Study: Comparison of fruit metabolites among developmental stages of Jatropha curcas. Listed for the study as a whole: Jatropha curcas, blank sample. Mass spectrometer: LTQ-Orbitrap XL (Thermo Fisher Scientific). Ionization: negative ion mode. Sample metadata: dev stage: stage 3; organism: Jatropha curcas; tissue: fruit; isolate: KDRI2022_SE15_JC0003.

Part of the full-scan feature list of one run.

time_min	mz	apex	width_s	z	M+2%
19.91	139.004	2.0e5	13	-	-
19.91	183.024	1.3e5	8	-	-
19.91	797.425	9.6e4	9	1	-
19.91	136.988	8.2e4	9	-	-
19.93	769.197	3.3e5	8	1	-
19.93	723.191	3.0e5	8	1	-
19.93	1167.281	1.8e5	6	1	-
19.93	183.035	9.9e4	11	-	-
19.96	207.059	5.5e5	11	-	-
19.96	449.108	2.8e5	16	1	-
19.96	787.098	2.2e5	10	1	-
19.96	593.150	2.0e5	10	-	-
19.96	952.242	1.8e5	10	1	-
19.96	325.092	1.0e5	6	-	-
19.96	199.075	7.3e4	58	-	-
19.99	566.043	2.9e5	8	2	-
19.99	315.072	2.6e5	10	-	-
19.99	639.111	2.0e5	10	-	-
19.99	1207.277	1.8e5	6	-	-
19.99	1262.148	1.3e5	10	2	-
19.99	865.196	9.5e4	18	-	-
19.99	666.130	8.1e4	6	-	-
19.99	601.118	7.5e4	10	-	-
20.02	603.119	1.7e5	12	-	-
20.02	1271.151	1.3e5	12	-	-
20.02	491.045	1.1e5	15	2	-
20.02	1271.656	7.9e4	8	-	-
20.02	1263.655	7.1e4	14	-	-
20.02	639.155	6.8e4	12	-	-
20.04	1001.109	4.7e5	14	1	15
20.04	500.051	1.9e5	8	2	-
20.04	335.077	1.7e5	9	-	-
20.04	289.071	1.2e5	12	-	-
20.07	493.043	1.3e5	22	2	-
20.07	951.106	1.3e5	26	1	-
20.07	586.015	1.3e5	23	-	-
20.07	645.054	1.0e5	9	2	-
20.07	1134.632	6.8e4	29	1	-
20.10	337.092	6.9e5	11	-	-
20.10	960.078	3.8e5	22	2	-
20.10	1005.059	2.9e5	21	-	-
20.10	1436.117	2.8e5	19	2	-
20.10	452.030	2.6e5	32	-	-
20.10	585.017	2.5e5	23	2	-
20.10	565.064	1.4e5	18	2	-
20.10	507.041	1.3e5	18	2	-
20.10	509.026	9.9e4	19	-	-
20.10	1007.057	9.7e4	20	1	-
20.10	576.126	7.4e4	9	-	-
20.13	969.584	6.7e5	18	1	-
20.13	1445.123	3.0e5	14	2	-
20.13	596.116	1.3e5	16	2	-
20.13	493.021	1.0e5	21	2	-
20.13	1293.114	7.7e4	9	-	-
20.13	647.051	7.2e4	9	-	-
20.13	1444.115	7.0e4	21	2	-
20.16	425.072	5.6e5	9	1	-
20.16	1427.113	1.5e5	14	2	-
20.16	393.045	1.3e5	7	-	-
20.16	777.085	1.2e5	9	-	-
20.16	574.069	9.5e4	19	2	-
20.16	257.139	7.8e4	7	-	-
20.16	1418.106	6.8e4	12	1	-
20.19	1318.192	3.2e5	24	1	28
20.19	801.078	2.5e5	16	1	-
20.19	351.129	2.4e5	9	-	-
20.19	453.038	1.4e5	25	-	-
20.19	502.026	1.3e5	18	2	-
20.19	961.583	1.0e5	19	-	-
20.19	1032.079	1.0e5	20	-	-
20.19	1292.780	1.0e5	11	-	-
20.19	603.105	9.9e4	16	2	-
20.19	539.212	9.8e4	7	-	-
20.19	594.022	9.4e4	25	2	-
20.19	969.127	9.1e4	19	-	-
20.19	586.517	8.3e4	16	-	-
20.19	741.129	8.0e4	7	-	-
20.19	969.139	7.4e4	16	-	-
20.22	1137.089	5.7e5	11	1	17
20.22	568.041	2.2e5	14	2	-
20.22	1053.085	1.8e5	16	2	-
20.22	1006.063	1.3e5	21	-	-
20.22	1189.052	1.1e5	21	1	72
20.22	943.104	1.0e5	14	1	-
20.25	300.998	2.0e5	30	1	-
20.25	777.587	9.1e4	11	-	-
20.25	467.532	7.8e4	30	-	-
20.25	1418.610	7.8e4	9	-	-
20.28	471.049	1.3e5	11	2	-
20.28	1131.087	1.0e5	11	2	-
20.28	969.037	6.8e4	14	-	-
20.31	1047.086	8.0e5	11	2	-
20.31	403.160	1.6e5	9	-	-
20.31	1221.639	1.3e5	13	2	-
20.31	461.165	1.1e5	9	-	-
20.31	1065.075	7.1e4	11	1	-
20.34	1125.590	5.6e5	9	1	-
20.34	1038.080	5.3e5	15	2	-
20.34	580.029	2.4e5	13	2	-
20.34	736.595	1.6e5	16	2	-
20.34	663.020	1.4e5	13	2	-
20.34	457.022	1.3e5	22	-	-
20.34	453.539	8.5e4	21	-	-
20.34	415.040	8.0e4	9	2	-
20.34	1391.113	7.2e4	9	-	-
20.34	968.198	6.8e4	7	-	-
20.37	672.025	2.5e5	14	2	-
20.37	166.998	1.7e5	22	-	-
20.37	652.072	1.6e5	15	2	-
20.37	797.046	1.4e5	41	1	-
20.37	452.531	1.2e5	16	-	-
20.37	1046.077	1.2e5	9	-	-
20.37	571.024	1.2e5	14	-	-
20.37	643.067	1.2e5	9	-	-
20.37	173.045	9.1e4	21	-	-
20.37	1474.199	8.2e4	16	1	-
20.40	337.092	8.2e5	9	1	-
20.40	815.057	3.0e5	32	1	-
20.40	462.996	7.7e4	13	-	-
20.43	861.062	4.7e5	33	1	-
20.43	1114.086	2.3e5	9	2	-
20.43	744.377	1.6e5	10	-	-
20.43	462.043	1.3e5	18	2	-
20.43	963.071	1.2e5	21	1	-
20.43	576.038	8.1e4	19	2	-
20.43	544.031	7.0e4	16	-	-
20.46	433.207	2.2e5	9	-	-
20.46	982.087	2.1e5	21	-	-
20.46	225.057	1.4e5	32	-	-
20.46	225.067	1.1e5	62	-	-
20.46	199.081	7.4e4	21	-	-
20.49	997.078	5.2e5	14	1	-
20.49	742.285	1.8e5	8	1	-
20.49	447.077	1.3e5	7	-	-
20.49	429.153	7.8e4	8	-	-
20.49	179.059	7.8e4	30	-	-
20.49	615.141	7.7e4	10	-	-
20.49	1338.640	6.9e4	8	-	-
20.52	796.201	5.9e5	12	1	-
20.52	327.051	4.2e5	8	1	-
20.52	1343.293	4.2e5	7	1	-
20.52	357.061	2.6e5	8	-	-
20.52	510.088	2.1e5	10	1	-
20.52	1244.304	1.7e5	5	-	-
20.52	483.069	1.7e5	12	-	-
20.52	1399.171	1.5e5	10	1	39
20.52	537.088	1.3e5	8	-	-
20.52	1417.182	1.1e5	10	1	-
20.52	1223.187	1.0e5	7	2	-
20.52	542.534	1.0e5	31	-	-
20.52	429.082	9.1e4	8	-	-
20.52	667.062	7.5e4	8	-	-
20.55	588.098	4.7e5	8	1	-
20.55	999.138	2.3e5	8	2	-
20.55	923.132	9.5e4	7	2	-
20.55	199.082	7.5e4	12	-	-
20.57	981.083	4.1e5	23	-	-
20.57	1128.108	3.1e5	10	1	-
20.57	787.601	1.3e5	7	-	-
20.57	1147.690	1.3e5	31	-	-
20.57	661.023	8.4e4	21	2	-
20.60	599.103	3.7e5	8	1	-
20.60	225.056	9.1e4	23	-	-
20.60	641.069	8.9e4	16	2	-
20.60	729.145	7.7e4	8	-	-
20.63	983.100	2.6e5	14	1	-
20.63	490.038	1.9e5	22	2	-
20.63	1320.650	7.1e4	46	-	-
20.66	905.176	4.3e5	9	1	15
20.66	491.046	1.1e5	14	-	-
20.69	623.139	1.7e5	9	-	-
20.69	925.093	1.4e5	21	1	-
20.69	384.078	1.3e5	16	-	-
20.69	452.088	1.1e5	13	-	-
20.69	983.064	1.1e5	16	1	-
20.69	1019.061	9.7e4	16	2	-
20.69	965.052	7.3e4	44	1	-
20.72	394.107	7.9e5	61	1	4
20.72	875.325	7.4e5	48	1	-
20.72	568.071	7.4e5	41	1	60
20.72	697.210	7.3e5	18	1	10
20.72	528.165	6.4e5	41	1	6
20.72	1001.109	5.8e5	13	1	14
20.72	577.134	5.3e5	9	1	-
20.72	659.393	4.7e5	49	1	-
20.72	399.025	4.5e5	44	1	55
20.72	1145.684	4.3e5	84	1	-
20.72	853.090	3.5e5	11	2	-
20.72	440.928	3.4e5	32	1	46
20.72	219.965	3.2e5	53	-	-
20.72	215.033	2.9e5	19	-	-
20.72	438.931	2.4e5	18	-	-
20.72	1178.428	2.4e5	41	1	25
20.72	1448.789	2.0e5	11	1	35
20.72	221.962	1.9e5	87	-	-
20.72	1028.066	1.7e5	25	2	-
20.72	304.112	1.6e5	63	-	-
20.72	962.497	1.3e5	11	1	-
20.72	1319.648	1.1e5	18	-	-
20.72	1321.647	1.1e5	21	1	-
